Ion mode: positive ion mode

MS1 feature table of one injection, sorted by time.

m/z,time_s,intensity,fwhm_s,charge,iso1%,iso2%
147.970,537,1.2e1,4,-,-,-
100.512,537,2.9e1,9,-,-,-
112.518,537,1.3e1,6,-,-,-
119.058,538,4.1e0,4,-,-,-
147.056,538,3.0e0,4,-,-,-
130.007,538,1.4e1,5,-,-,-
140.957,538,1.2e1,6,-,-,-
139.990,539,2.3e1,7,-,-,-
243.910,539,7.1e0,3,-,-,-
254.934,539,5.1e0,5,-,-,-
141.963,539,7.2e1,12,-,-,-
113.967,539,4.8e1,8,-,-,-
236.939,540,1.5e1,2,-,-,-
275.879,540,9.1e0,6,-,-,-
125.969,540,7.1e0,3,-,-,-
184.986,541,4.9e1,4,-,-,-
100.507,541,2.5e1,7,-,-,-
149.957,541,1.5e1,4,-,-,-
115.966,541,1.2e1,2,-,-,-
321.904,541,4.1e0,4,-,-,-
303.912,542,1.1e1,2,-,-,-
151.958,542,7.6e0,4,-,-,-
425.128,542,1.7e1,4,-,-,-
147.962,542,1.5e1,3,-,-,-
172.964,544,1.1e1,4,-,-,-
145.006,544,5.1e0,2,-,-,-
156.969,546,3.3e1,4,-,-,-
110.523,546,8.6e0,6,-,-,-
153.944,546,5.1e0,8,-,-,-
110.021,546,6.4e1,12,-,-,-
111.521,547,3.0e1,5,-,-,-
112.513,547,1.3e1,4,-,-,-
159.963,548,2.3e1,7,-,-,-
169.974,548,2.0e1,3,-,-,-
432.246,548,7.9e1,3,-,-,-
489.079,548,1.1e1,3,-,-,-
114.013,548,7.1e0,6,-,-,-
193.070,548,6.1e0,5,-,-,-
486.084,549,1.9e1,4,-,-,-
389.186,549,1.9e1,6,-,-,-
156.961,549,1.7e1,5,-,-,-
445.216,549,5.1e0,4,-,-,-
110.015,550,5.0e1,6,-,-,-
110.517,550,1.2e1,6,-,-,-
386.196,550,5.0e0,3,-,-,-
187.963,550,1.4e1,5,-,-,-
158.006,551,2.9e1,4,-,-,-
117.929,551,6.1e0,4,-,-,-
102.024,551,1.5e1,4,-,-,-
433.222,552,2.1e1,4,-,-,-
101.039,552,6.5e0,4,-,-,-
404.205,553,3.9e1,4,-,-,-
222.048,553,1.2e1,5,-,-,-
102.089,553,8.1e0,5,-,-,-
141.967,553,6.8e1,7,-,-,-
100.017,554,8.1e0,4,-,-,-
115.978,554,6.1e0,4,-,-,-
114.960,555,6.2e0,5,-,-,-
113.019,555,1.9e1,5,-,-,-
101.079,555,1.9e1,3,-,-,-
112.514,556,1.5e1,5,-,-,-
100.509,556,2.6e1,14,-,-,-
114.025,556,6.1e0,6,-,-,-
128.956,557,5.5e1,6,-,-,-
109.511,558,5.1e0,6,-,-,-
111.977,559,1.3e1,4,-,-,-
158.001,560,2.5e1,5,-,-,-
139.028,560,1.2e1,5,-,-,-
115.956,560,8.1e0,5,-,-,-
139.998,560,1.7e1,3,-,-,-
110.021,561,6.4e1,11,-,-,-
113.967,561,4.9e1,24,-,-,-
111.523,561,3.2e1,9,-,-,-
142.979,562,1.1e1,6,-,-,-
147.961,563,9.1e0,4,-,-,-
137.987,563,5.1e0,4,-,-,-
156.980,563,2.3e1,7,-,-,-
100.505,564,1.9e1,5,-,-,-
303.882,565,2.6e1,10,-,-,-
137.970,565,6.1e0,4,-,-,-
159.969,566,2.4e1,5,-,-,-
114.974,566,1.2e1,5,-,-,-
126.974,566,8.1e0,7,-,-,-
147.055,566,6.1e0,3,-,-,-
101.070,566,1.5e1,5,-,-,-
110.969,566,3.7e0,4,-,-,-
171.997,567,3.0e1,6,-,-,-
169.978,567,2.0e1,5,-,-,-
117.944,567,1.1e1,4,-,-,-
102.009,567,1.1e1,4,-,-,-
101.064,567,1.1e1,4,-,-,-
112.964,567,8.8e0,2,-,-,-
109.031,567,5.1e0,3,-,-,-
140.983,567,1.5e1,5,-,-,-
184.990,568,5.8e1,5,-,-,-
131.965,568,1.1e1,6,-,-,-
142.957,568,1.0e1,3,-,-,-
172.983,568,2.5e1,4,-,-,-
494.825,569,6.1e0,5,-,-,-
186.005,569,1.1e1,4,-,-,-
187.984,569,9.5e0,5,-,-,-
113.010,570,1.6e1,5,-,-,-
129.027,570,5.4e0,4,-,-,-
130.011,570,2.3e1,4,-,-,-
262.862,570,3.0e0,5,-,-,-
100.521,571,1.3e1,7,-,-,-
158.005,572,2.2e1,3,-,-,-
142.988,572,1.3e1,5,-,-,-
100.511,573,2.7e1,18,-,-,-
141.966,573,7.0e1,7,-,-,-
143.967,573,2.8e1,5,-,-,-
110.535,574,5.1e0,5,-,-,-
115.967,575,1.8e1,7,-,-,-
114.983,575,9.1e0,5,-,-,-
154.996,576,2.2e1,3,-,-,-
112.519,576,1.7e1,6,-,-,-
201.019,577,2.1e1,3,-,-,-
101.009,577,5.1e0,3,-,-,-
137.992,577,5.1e0,5,-,-,-
100.512,578,3.0e1,4,-,-,-
141.962,578,6.2e1,5,-,-,-
100.015,578,8.1e0,4,-,-,-
101.526,578,3.0e0,3,-,-,-
111.521,579,3.4e1,10,-,-,-
275.879,579,1.2e1,4,-,-,-
128.958,580,4.4e1,6,-,-,-
113.963,580,3.8e1,5,-,-,-
154.989,580,2.8e1,7,-,-,-
126.974,580,4.8e0,5,-,-,-
184.988,581,6.4e1,8,-,-,-
149.950,581,1.2e1,8,-,-,-
158.008,581,3.3e1,5,-,-,-
100.507,581,3.1e1,4,-,-,-
129.054,581,1.0e1,4,-,-,-
144.984,582,1.1e1,7,-,-,-
130.007,582,1.0e1,4,-,-,-
245.894,582,6.1e0,2,-,-,-
101.066,582,1.6e1,5,-,-,-
114.971,582,1.0e1,4,-,-,-
142.965,582,1.0e1,4,-,-,-
114.069,582,4.1e0,6,-,-,-
128.032,583,5.1e0,4,-,-,-
100.510,584,2.4e1,3,-,-,-
100.020,584,9.4e0,4,-,-,-
129.045,584,7.0e0,5,-,-,-
124.964,584,4.1e0,5,-,-,-
110.021,585,6.1e1,12,-,-,-
154.995,586,3.0e1,2,-,-,-
111.521,586,2.9e1,5,-,-,-
156.961,586,1.8e1,6,-,-,-
172.002,587,2.6e1,6,-,-,-
140.998,587,1.7e1,3,-,-,-
109.523,587,5.1e0,6,-,-,-
126.963,588,1.0e1,4,-,-,-
184.989,589,5.4e1,4,-,-,-
159.952,589,9.3e0,5,-,-,-
144.979,589,8.1e0,5,-,-,-
109.523,589,5.1e0,6,-,-,-
171.991,590,2.3e1,8,-,-,-
130.007,590,1.9e1,6,-,-,-
165.977,592,9.1e0,5,-,-,-
185.989,592,7.1e0,4,-,-,-
140.994,592,2.0e1,4,-,-,-
115.968,593,1.6e1,4,-,-,-
127.967,593,6.6e0,5,-,-,-
184.985,593,5.1e1,5,-,-,-
153.967,594,9.1e0,4,-,-,-
113.016,594,1.9e1,8,-,-,-
170.975,594,5.1e0,3,-,-,-
270.871,594,4.7e0,6,-,-,-
143.967,595,3.7e1,5,-,-,-
149.959,595,1.4e1,6,-,-,-
116.964,595,3.0e0,5,-,-,-
100.008,596,8.3e0,7,-,-,-
110.020,596,6.3e1,15,-,-,-
100.511,596,3.3e1,13,-,-,-
125.972,596,9.1e0,4,-,-,-
139.027,597,1.1e1,4,-,-,-
158.004,597,3.2e1,7,-,-,-
115.984,597,6.6e0,4,-,-,-
129.048,598,7.1e0,5,-,-,-
101.501,598,4.1e0,3,-,-,-
415.208,598,1.9e1,5,-,-,-
110.518,598,9.7e0,4,-,-,-
115.960,599,1.4e1,6,-,-,-
113.012,599,2.0e1,3,-,-,-
287.906,599,7.3e0,5,-,-,-
113.968,600,4.8e1,13,-,-,-
241.882,602,3.1e1,5,-,-,-
143.962,602,2.7e1,6,-,-,-
140.970,602,1.2e1,5,-,-,-
113.018,602,2.2e1,9,-,-,-
139.980,602,1.6e1,5,-,-,-
102.034,602,1.2e1,7,-,-,-
184.988,603,6.8e1,12,-,-,-
141.963,603,8.1e1,16,-,-,-
128.957,604,4.5e1,13,-,-,-
139.990,604,2.0e1,5,-,-,-
111.521,605,2.6e1,4,-,-,-
338.252,605,1.6e1,3,-,-,-
100.008,605,9.1e0,6,-,-,-
111.525,606,4.3e1,4,-,-,-
130.968,606,8.3e1,11,-,-,-
159.957,607,2.4e1,3,-,-,-
303.886,607,2.3e1,5,-,-,-
113.013,608,2.2e1,6,-,-,-
182.987,608,3.6e1,5,-,-,-
172.014,608,1.1e1,5,-,-,-
338.230,609,1.5e1,5,-,-,-
149.954,609,1.5e1,6,-,-,-
129.998,609,1.2e1,6,-,-,-
360.293,609,5.1e0,4,-,-,-
100.510,611,3.5e1,12,-,-,-
139.022,611,1.5e1,6,-,-,-
111.977,611,1.2e1,10,-,-,-
111.872,611,3.0e0,5,-,-,-
169.983,611,2.2e1,4,-,-,-
112.516,611,2.2e1,7,-,-,-
171.986,611,1.7e1,3,-,-,-
243.880,612,1.5e1,6,-,-,-
187.954,612,7.1e0,6,-,-,-
114.971,613,7.7e0,3,-,-,-
102.040,613,6.5e0,5,-,-,-
213.899,613,5.1e0,4,-,-,-
112.965,614,1.0e1,5,-,-,-
110.518,614,7.5e0,4,-,-,-
381.266,615,8.0e1,4,-,-,-
182.978,615,3.7e1,8,-,-,-
149.946,615,1.2e1,4,-,-,-
147.968,616,1.3e1,4,-,-,-
158.007,616,2.8e1,6,-,-,-
337.243,617,6.3e1,4,-,-,-
381.271,618,7.6e1,3,-,-,-
145.955,618,2.1e1,3,-,-,-
112.517,618,1.8e1,2,-,-,-
184.988,618,7.0e1,8,-,-,-
518.365,618,7.1e0,3,-,-,-
102.027,619,1.8e1,3,-,-,-
114.015,619,7.1e0,4,-,-,-
128.954,619,3.9e1,5,-,-,-
139.026,620,1.6e1,7,-,-,-
102.014,622,8.7e0,5,-,-,-
141.961,622,7.0e1,7,-,-,-
115.962,623,1.2e1,3,-,-,-
285.900,623,6.1e0,5,-,-,-
382.251,624,1.6e1,5,-,-,-
156.966,624,1.4e1,5,-,-,-
100.508,625,3.8e1,4,-,-,-
144.984,625,1.1e1,6,-,-,-
114.965,625,6.9e0,11,-,-,-
172.984,625,1.9e1,6,-,-,-
129.033,625,8.2e0,7,-,-,-
143.966,626,3.5e1,4,-,-,-
101.501,626,6.2e0,4,-,-,-
114.018,627,9.1e0,5,-,-,-
112.522,627,2.9e1,6,-,-,-
146.980,627,4.7e0,4,-,-,-
112.962,629,1.9e1,4,-,-,-
100.511,629,3.4e1,8,-,-,-
142.979,629,1.8e1,5,-,-,-
208.950,629,6.1e0,5,-,-,-
141.961,630,6.8e1,7,-,-,-
236.939,630,1.5e1,4,-,-,-
188.989,630,7.1e0,4,-,-,-
143.033,630,6.4e0,4,-,-,-
126.982,630,6.1e0,5,-,-,-
143.963,631,3.3e1,4,-,-,-
110.528,631,8.7e0,5,-,-,-
130.969,632,6.6e1,17,-,-,-
110.517,632,8.1e0,8,-,-,-
113.962,632,3.7e1,4,-,-,-
112.517,632,2.2e1,5,-,-,-
114.014,633,1.1e1,2,-,-,-
184.985,633,7.0e1,8,-,-,-
225.912,635,5.1e0,5,-,-,-
111.976,635,1.5e1,5,-,-,-
102.033,635,5.2e0,5,-,-,-
143.007,636,8.7e0,4,-,-,-
102.005,636,5.1e0,7,-,-,-
131.989,636,3.0e0,5,-,-,-
223.985,637,1.1e1,5,-,-,-
102.028,638,9.7e0,3,-,-,-
184.990,639,7.5e1,9,-,-,-
139.019,639,1.3e1,7,-,-,-
102.095,639,5.1e0,5,-,-,-
113.966,639,3.9e1,4,-,-,-
518.336,639,3.5e1,8,-,-,-
114.967,639,7.7e0,4,-,-,-
143.964,640,3.7e1,5,-,-,-
100.508,640,3.5e1,5,-,-,-
140.956,640,8.1e0,3,-,-,-
165.982,640,1.7e1,2,-,-,-
101.041,640,5.5e0,4,-,-,-
130.008,641,1.7e1,4,-,-,-
112.515,642,1.9e1,5,-,-,-
111.975,642,1.3e1,5,-,-,-
111.522,643,4.5e1,8,-,-,-
154.980,643,1.4e1,4,-,-,-
114.015,643,5.1e0,3,-,-,-
115.967,643,1.5e1,4,-,-,-
113.970,644,3.9e1,3,-,-,-
109.018,644,6.1e0,8,-,-,-
110.519,645,9.1e0,4,-,-,-
182.986,645,4.8e1,3,-,-,-
172.975,646,2.5e1,6,-,-,-
145.953,646,1.7e1,2,-,-,-
100.510,646,4.3e1,3,-,-,-
148.960,646,1.0e1,4,-,-,-
101.009,646,7.1e0,9,-,-,-
141.010,647,1.9e1,4,-,-,-
126.963,647,8.1e0,4,-,-,-
139.987,648,2.7e1,8,-,-,-
144.985,648,8.8e0,4,-,-,-
159.967,649,1.4e1,6,-,-,-
140.949,649,7.2e0,5,-,-,-
109.023,650,6.2e0,2,-,-,-
100.014,651,1.0e1,3,-,-,-
110.020,651,6.8e1,53,-,-,-
160.989,651,5.1e0,4,-,-,-
130.970,652,6.7e1,18,-,-,-
303.893,652,1.9e1,6,-,-,-
100.013,654,1.8e1,7,-,-,-
201.001,654,1.4e1,4,-,-,-
256.922,654,1.3e1,5,-,-,-
130.965,655,4.3e1,7,-,-,-
109.025,655,5.6e0,5,-,-,-
223.990,656,1.8e1,3,-,-,-
142.981,656,1.3e1,4,-,-,-
154.992,657,3.2e1,5,-,-,-
100.017,657,1.3e1,3,-,-,-
101.069,657,2.0e1,10,-,-,-
112.959,657,9.1e0,6,-,-,-
111.516,658,2.9e1,5,-,-,-
114.018,658,8.7e0,3,-,-,-
119.067,659,3.0e0,6,-,-,-
142.951,660,7.1e0,4,-,-,-
113.016,661,2.9e1,7,-,-,-
139.993,662,3.2e1,4,-,-,-
114.979,662,8.1e0,6,-,-,-
113.509,662,5.1e0,4,-,-,-
115.959,663,1.7e1,6,-,-,-
128.956,663,3.3e1,6,-,-,-
112.519,664,2.3e1,3,-,-,-
102.510,664,5.1e0,4,-,-,-
184.988,664,7.2e1,11,-,-,-
149.949,664,1.4e1,12,-,-,-
143.967,665,3.5e1,4,-,-,-
101.072,665,1.8e1,4,-,-,-
171.986,665,1.3e1,4,-,-,-
110.516,665,6.1e0,5,-,-,-
111.961,666,6.3e0,5,-,-,-
113.019,667,2.3e1,4,-,-,-
139.024,667,1.2e1,4,-,-,-
113.970,667,3.8e1,3,-,-,-
520.319,667,2.1e1,3,-,-,-
100.013,667,1.6e1,6,-,-,-
109.517,668,5.4e0,3,-,-,-
100.506,669,3.3e1,5,-,-,-
101.506,669,6.1e0,8,-,-,-
141.965,670,7.7e1,4,-,-,-
149.965,670,1.4e1,4,-,-,-
110.521,670,1.2e1,4,-,-,-
114.971,670,6.1e0,4,-,-,-
182.988,671,5.1e1,4,-,-,-
140.999,671,2.6e1,5,-,-,-
167.994,671,6.1e0,3,-,-,-
145.949,672,2.1e1,4,-,-,-
101.049,672,1.0e1,4,-,-,-
139.987,673,4.0e1,4,-,-,-
170.972,673,5.1e0,4,-,-,-
127.973,673,5.1e0,3,-,-,-
147.043,673,6.1e0,4,-,-,-
119.072,673,3.5e0,5,-,-,-
113.015,674,2.4e1,7,-,-,-
144.999,674,6.1e0,3,-,-,-
159.960,674,1.3e1,7,-,-,-
130.971,675,5.5e1,3,-,-,-
113.022,675,2.6e1,6,-,-,-
165.992,675,1.9e1,3,-,-,-
115.966,675,1.6e1,5,-,-,-
125.965,675,7.1e0,4,-,-,-
100.512,676,4.1e1,5,-,-,-
171.996,677,1.1e1,5,-,-,-
159.952,677,7.7e0,6,-,-,-
172.979,678,2.5e1,5,-,-,-
148.977,678,8.1e0,4,-,-,-
156.971,679,1.7e1,7,-,-,-
125.975,679,1.2e1,7,-,-,-
128.952,680,2.5e1,5,-,-,-
244.877,680,4.1e0,4,-,-,-
111.522,681,5.0e1,28,-,-,-
153.991,681,1.0e1,5,-,-,-
102.507,681,8.1e0,7,-,-,-
143.963,681,3.9e1,5,-,-,-
185.980,681,6.1e0,3,-,-,-
110.020,682,8.1e1,52,-,-,-
159.957,682,1.6e1,4,-,-,-
111.974,682,1.2e1,5,-,-,-
172.968,683,1.5e1,4,-,-,-
521.328,684,2.3e1,4,-,-,-
